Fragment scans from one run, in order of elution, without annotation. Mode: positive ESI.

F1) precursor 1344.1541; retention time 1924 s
117.106 6 | 244.068 6 | 283.075 6 | 334.833 7 | 473.363 21 | 484.347 6 | 485.361 7 | 553.703 7 | 682.432 7 | 881.609 7 | 883.715 37 | 885.751 7 | 901.726 100 | 997.523 7 | 998.094 7 | 1113.373 7 | 1121.484 7 | 1326.075 9

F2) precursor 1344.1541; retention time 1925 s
591.569 5 | 856.845 4 | 857.753 100 | 885.800 6 | 901.805 79 | 902.647 4 | 1284.074 9 | 1285.365 5 | 1286.164 33 | 1308.232 9 | 1312.168 8 | 1315.894 5 | 1325.295 10 | 1326.202 52 | 1327.144 9

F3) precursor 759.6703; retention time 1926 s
665.683 30 | 683.659 39 | 701.685 100

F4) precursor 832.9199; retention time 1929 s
268.299 1 | 272.294 6 | 282.315 3 | 296.331 7 | 300.325 29 | 301.329 1 | 310.347 1 | 324.362 3 | 328.357 12 | 352.393 2 | 356.388 7 | 814.910 5 | 832.920 100

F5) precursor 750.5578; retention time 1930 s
464.553 12 | 483.429 12 | 520.741 56 | 626.204 8 | 649.667 11 | 663.452 46 | 681.167 13 | 682.410 11 | 692.504 15 | 694.549 9 | 714.547 12 | 718.380 8 | 720.383 9 | 722.508 11 | 731.890 33 | 732.622 100 | 733.460 25 | 741.409 11

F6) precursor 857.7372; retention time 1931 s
151.075 13 | 165.091 100 | 175.075 26 | 177.091 13 | 179.106 43 | 189.091 8 | 191.106 6 | 203.106 4 | 205.122 8 | 217.122 4 | 219.138 8 | 325.143 4 | 441.372 55 | 443.388 17 | 591.439 12

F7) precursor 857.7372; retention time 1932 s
441.336 100 | 443.382 20 | 591.420 81 | 593.479 11 | 839.665 5

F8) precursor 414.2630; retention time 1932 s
97.126 5 | 216.051 23 | 297.286 5 | 395.369 32 | 396.252 100 | 397.223 55 | 397.888 6

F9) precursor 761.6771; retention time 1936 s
666.747 7 | 667.672 28 | 684.851 10 | 685.678 38 | 702.666 23 | 703.650 100 | 743.641 7

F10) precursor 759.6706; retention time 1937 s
367.292 6 | 384.326 100 | 401.352 80 | 629.357 5 | 665.597 28

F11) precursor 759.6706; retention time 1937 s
665.626 31 | 683.624 41 | 701.645 100

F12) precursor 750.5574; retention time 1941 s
483.388 11 | 492.577 33 | 493.650 60 | 494.666 19 | 520.701 19 | 549.639 29 | 649.636 8 | 663.498 43 | 681.425 9 | 682.433 9 | 690.550 10 | 692.559 11 | 705.390 9 | 720.207 11 | 722.540 9 | 731.786 36 | 732.587 100 | 733.604 22

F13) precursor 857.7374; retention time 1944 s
151.075 13 | 165.091 100 | 175.075 29 | 177.091 15 | 179.106 44 | 189.091 9 | 191.106 6 | 203.106 5 | 205.122 7 | 217.122 5 | 219.137 7 | 325.143 4 | 441.372 48 | 443.387 15 | 591.438 12

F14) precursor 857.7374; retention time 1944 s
441.394 100 | 443.428 20 | 590.563 4 | 591.513 83 | 593.501 10 | 839.840 13

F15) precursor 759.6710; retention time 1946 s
665.671 29 | 683.676 42 | 701.665 100

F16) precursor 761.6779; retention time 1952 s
666.780 8 | 667.704 28 | 684.824 9 | 685.678 43 | 702.834 25 | 703.700 100 | 743.603 10

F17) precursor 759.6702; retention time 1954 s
355.297 6 | 384.325 100 | 401.351 73 | 665.592 18

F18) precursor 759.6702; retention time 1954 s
665.611 29 | 683.627 43 | 701.607 100

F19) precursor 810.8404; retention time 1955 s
810.336 1 | 810.405 1 | 810.474 1 | 810.544 1 | 810.604 1 | 810.841 100 | 811.138 1 | 811.203 1 | 811.274 1

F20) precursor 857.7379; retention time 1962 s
151.075 21 | 165.091 100 | 175.075 23 | 177.091 21 | 179.106 38 | 441.372 48 | 591.439 18

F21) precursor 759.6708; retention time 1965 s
665.673 28 | 683.648 43 | 701.650 100

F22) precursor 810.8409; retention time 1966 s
792.940 41 | 793.651 100

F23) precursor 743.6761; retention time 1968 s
102.127 7 | 221.047 24 | 237.042 10 | 313.104 11 | 314.111 12 | 367.143 6 | 383.179 14 | 384.325 51 | 386.341 66 | 401.350 17 | 403.366 23 | 438.961 6 | 577.235 11 | 605.233 100 | 606.234 8 | 667.641 8 | 674.304 80 | 725.372 7

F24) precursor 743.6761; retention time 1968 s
667.603 69 | 674.308 14 | 675.320 5 | 685.600 100 | 725.699 10

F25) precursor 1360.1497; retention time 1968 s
441.381 7 | 589.467 5 | 591.507 6 | 855.708 70 | 857.720 100 | 873.679 48 | 931.780 5 | 1301.482 13 | 1302.188 49 | 1341.620 10 | 1342.318 19

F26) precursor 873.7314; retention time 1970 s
415.361 6 | 439.364 17 | 441.382 27 | 443.448 9 | 455.527 6 | 457.348 13 | 562.699 6 | 578.785 9 | 589.557 14 | 590.807 7 | 591.602 46 | 593.561 7 | 607.504 49 | 618.874 6 | 787.477 7 | 805.426 18 | 855.767 100 | 857.116 94

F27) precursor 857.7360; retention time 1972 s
151.075 13 | 165.091 100 | 175.075 28 | 177.091 12 | 179.106 43 | 189.091 8 | 191.106 5 | 203.106 5 | 205.122 7 | 219.137 7 | 441.372 55 | 443.387 17 | 591.440 12

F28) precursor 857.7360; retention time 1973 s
415.401 4 | 441.377 100 | 443.339 22 | 591.411 81 | 593.461 11 | 839.712 9

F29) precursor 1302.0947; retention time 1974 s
165.091 12 | 262.782 2 | 331.379 2 | 560.423 4 | 589.424 2 | 590.446 2 | 671.022 2 | 712.622 2 | 817.210 2 | 854.698 2 | 855.715 5 | 856.725 5 | 857.723 9 | 873.735 7 | 1017.779 2 | 1126.354 2 | 1284.076 9 | 1302.082 100

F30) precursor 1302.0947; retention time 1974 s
855.901 11 | 856.818 6 | 857.850 14 | 872.796 5 | 873.821 21 | 987.878 6 | 1003.937 7 | 1004.993 5 | 1017.905 7 | 1244.190 5 | 1266.187 14 | 1284.136 100 | 1285.126 5 | 1293.240 4

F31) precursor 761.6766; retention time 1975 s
666.722 6 | 667.679 28 | 684.769 9 | 685.701 42 | 702.805 26 | 703.701 100 | 743.636 9

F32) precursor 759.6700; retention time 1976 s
665.621 31 | 683.657 43 | 701.617 100

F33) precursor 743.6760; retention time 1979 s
667.624 69 | 674.347 15 | 675.371 5 | 685.640 100 | 725.686 10

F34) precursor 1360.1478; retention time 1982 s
441.360 6 | 443.438 4 | 589.580 7 | 591.440 6 | 814.750 5 | 855.717 87 | 857.692 100 | 873.840 31 | 930.808 7 | 931.816 8 | 1284.268 11 | 1300.300 7 | 1301.657 15 | 1302.297 35 | 1323.999 5 | 1341.795 25 | 1342.438 22

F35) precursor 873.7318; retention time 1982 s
589.497 5 | 591.373 11 | 607.559 11 | 719.461 6 | 787.326 7 | 805.356 22 | 837.492 5 | 855.680 100 | 856.728 22

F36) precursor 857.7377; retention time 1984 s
151.075 13 | 165.091 100 | 175.075 25 | 177.090 13 | 179.106 41 | 189.091 8 | 191.106 6 | 205.122 6 | 219.137 7 | 325.143 5 | 441.372 52 | 443.387 15 | 591.439 12

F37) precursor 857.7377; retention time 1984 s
415.496 5 | 441.393 100 | 443.442 18 | 590.641 5 | 591.520 81 | 593.510 11 | 839.710 16

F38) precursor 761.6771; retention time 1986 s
666.744 6 | 667.672 30 | 684.690 10 | 685.684 46 | 702.839 29 | 703.678 100 | 743.544 10

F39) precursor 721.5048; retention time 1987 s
654.428 7 | 663.601 5 | 664.622 5 | 703.818 4 | 704.774 16 | 705.521 100

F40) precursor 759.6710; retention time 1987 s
184.074 6 | 201.160 4 | 367.302 5 | 384.325 100 | 401.351 83 | 428.024 4 | 665.595 28

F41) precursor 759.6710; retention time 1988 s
665.661 32 | 683.649 45 | 701.587 100 | 702.227 5

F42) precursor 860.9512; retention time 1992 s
282.315 3 | 296.331 6 | 300.325 28 | 301.329 2 | 328.357 2 | 338.378 2 | 352.393 3 | 356.388 14 | 357.391 1 | 842.940 4 | 843.945 1 | 860.949 100

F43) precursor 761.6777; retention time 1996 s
666.715 8 | 667.673 30 | 684.670 10 | 685.677 45 | 702.844 33 | 703.677 100 | 743.607 11

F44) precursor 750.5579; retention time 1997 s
483.408 13 | 649.607 19 | 663.452 75 | 666.393 10 | 681.170 32 | 682.443 17 | 690.607 12 | 691.732 12 | 692.595 18 | 694.666 10 | 705.511 9 | 706.502 17 | 714.509 21 | 722.183 18 | 731.886 48 | 732.621 100 | 733.459 34 | 741.976 15

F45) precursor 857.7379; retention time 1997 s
151.075 16 | 165.091 100 | 175.075 31 | 177.091 17 | 179.106 46 | 189.091 10 | 191.106 7 | 203.106 5 | 205.122 8 | 217.122 6 | 219.138 7 | 325.143 6 | 441.372 49 | 443.387 15 | 591.440 12

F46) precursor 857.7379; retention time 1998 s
415.399 4 | 441.385 100 | 443.423 19 | 590.649 6 | 591.512 76 | 593.508 11 | 839.718 21

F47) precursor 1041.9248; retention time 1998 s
92.960 4 | 117.857 4 | 136.997 5 | 331.711 4 | 338.184 5 | 355.296 7 | 384.325 100 | 401.352 76 | 530.111 4 | 665.596 31 | 1023.933 18

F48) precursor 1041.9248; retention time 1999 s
665.617 41 | 683.637 16 | 947.920 13 | 965.820 48 | 983.844 100 | 1023.952 12 | 1024.851 4

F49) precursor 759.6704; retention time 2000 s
355.302 4 | 384.325 100 | 401.352 75 | 489.666 4 | 665.596 23

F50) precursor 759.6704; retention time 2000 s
665.630 29 | 683.618 41 | 701.621 100

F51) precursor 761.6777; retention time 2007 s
666.730 7 | 667.681 31 | 684.840 10 | 685.701 43 | 702.748 24 | 703.655 100 | 704.328 4 | 743.536 9

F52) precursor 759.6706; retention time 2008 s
355.296 4 | 384.325 100 | 401.352 74 | 665.596 23 | 690.293 5

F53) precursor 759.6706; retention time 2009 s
665.645 32 | 683.606 41 | 701.601 100 | 702.407 5

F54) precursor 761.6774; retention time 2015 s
109.101 6 | 172.805 4 | 184.073 49 | 185.078 6 | 270.315 14 | 323.765 4 | 384.324 14 | 385.329 28 | 386.333 17 | 401.351 17 | 402.355 45 | 403.357 22 | 418.327 4 | 633.223 5 | 666.597 5 | 667.602 52 | 692.320 9 | 761.684 100

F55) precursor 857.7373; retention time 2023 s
151.075 14 | 165.091 100 | 175.075 28 | 177.091 16 | 179.106 43 | 189.091 10 | 191.106 7 | 203.106 5 | 205.122 7 | 217.122 4 | 219.137 8 | 325.143 9 | 326.147 6 | 441.372 47 | 443.387 15 | 590.429 9 | 591.436 19

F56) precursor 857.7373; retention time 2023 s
441.360 100 | 443.380 18 | 590.581 12 | 591.474 80 | 593.560 9 | 839.764 16

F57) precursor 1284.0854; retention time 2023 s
165.091 46 | 166.094 6 | 323.127 5 | 325.142 17 | 453.372 11 | 469.367 19 | 470.368 11 | 589.423 27 | 590.427 22 | 815.724 6 | 816.726 12 | 854.711 8 | 855.719 66 | 856.723 100 | 868.724 7 | 1000.780 14 | 1267.078 19 | 1284.084 30

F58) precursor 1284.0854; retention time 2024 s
325.147 7 | 453.470 5 | 589.491 11 | 590.588 8 | 748.865 4 | 815.846 9 | 816.862 12 | 854.855 6 | 855.836 70 | 856.824 100 | 867.868 6 | 868.857 10 | 986.967 6 | 999.884 9 | 1000.947 23 | 1019.001 5 | 1266.233 4 | 1267.350 79

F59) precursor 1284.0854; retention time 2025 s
165.090 20 | 323.127 3 | 325.142 9 | 453.372 7 | 469.366 13 | 577.424 3 | 589.424 19 | 815.726 7 | 837.713 2 | 854.711 12 | 855.720 53 | 867.722 3 | 999.776 11 | 1266.070 9 | 1284.082 100

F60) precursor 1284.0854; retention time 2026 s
325.102 5 | 453.402 4 | 589.433 12 | 747.743 5 | 815.781 14 | 854.958 20 | 855.793 100 | 867.900 7 | 985.862 5 | 999.860 23 | 1017.989 5 | 1266.172 62

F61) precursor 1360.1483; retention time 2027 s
855.702 37 | 857.905 27 | 858.948 17 | 859.854 13 | 872.906 21 | 873.821 34 | 930.863 19 | 931.694 11 | 1284.197 27 | 1300.227 17 | 1302.148 96 | 1302.834 10 | 1316.403 13 | 1324.188 21 | 1325.286 10 | 1341.246 18 | 1342.198 100 | 1343.117 34

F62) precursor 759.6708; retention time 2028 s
355.297 5 | 384.325 100 | 401.352 74 | 665.596 21

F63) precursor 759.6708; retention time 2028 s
665.628 29 | 683.655 41 | 701.608 100

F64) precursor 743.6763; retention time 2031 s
667.642 70 | 674.322 15 | 675.357 6 | 685.624 100 | 725.597 9

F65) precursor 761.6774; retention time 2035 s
666.738 5 | 667.661 29 | 684.783 9 | 685.652 40 | 702.759 22 | 703.664 100 | 743.529 8

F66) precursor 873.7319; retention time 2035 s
589.444 5 | 595.424 5 | 607.408 33 | 719.385 5 | 737.323 6 | 747.885 6 | 787.422 7 | 805.353 30 | 806.425 5 | 837.390 5 | 855.667 100 | 856.654 25

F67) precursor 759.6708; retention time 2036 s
102.127 7 | 306.041 5 | 384.088 5 | 384.325 100 | 401.352 77 | 560.957 5 | 582.661 4 | 665.597 29

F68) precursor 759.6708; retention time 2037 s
665.606 31 | 683.605 46 | 701.591 100

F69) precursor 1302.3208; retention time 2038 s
614.728 6 | 615.667 9 | 616.667 9 | 651.718 10 | 652.719 11 | 669.710 9 | 670.711 9 | 707.779 6 | 708.747 10 | 725.735 17 | 726.720 17 | 743.731 17 | 744.739 22 | 1211.323 8 | 1228.649 8 | 1229.345 36 | 1267.385 6 | 1285.306 100

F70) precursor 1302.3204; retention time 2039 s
557.607 5 | 613.615 5 | 615.615 15 | 633.623 7 | 651.631 27 | 669.670 16 | 689.732 8 | 707.745 17 | 725.688 27 | 743.698 36 | 1210.410 6 | 1228.264 47 | 1246.443 4 | 1266.264 12 | 1284.300 100

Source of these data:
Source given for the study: soil microbial community
MS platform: LTQ Orbitrap Velos Pro
Study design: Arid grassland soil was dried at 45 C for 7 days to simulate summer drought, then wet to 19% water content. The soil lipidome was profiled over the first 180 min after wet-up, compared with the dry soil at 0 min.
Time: 90 min after wet-up
Treatment: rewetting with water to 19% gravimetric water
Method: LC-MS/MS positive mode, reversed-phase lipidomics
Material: arid grassland soil
Project: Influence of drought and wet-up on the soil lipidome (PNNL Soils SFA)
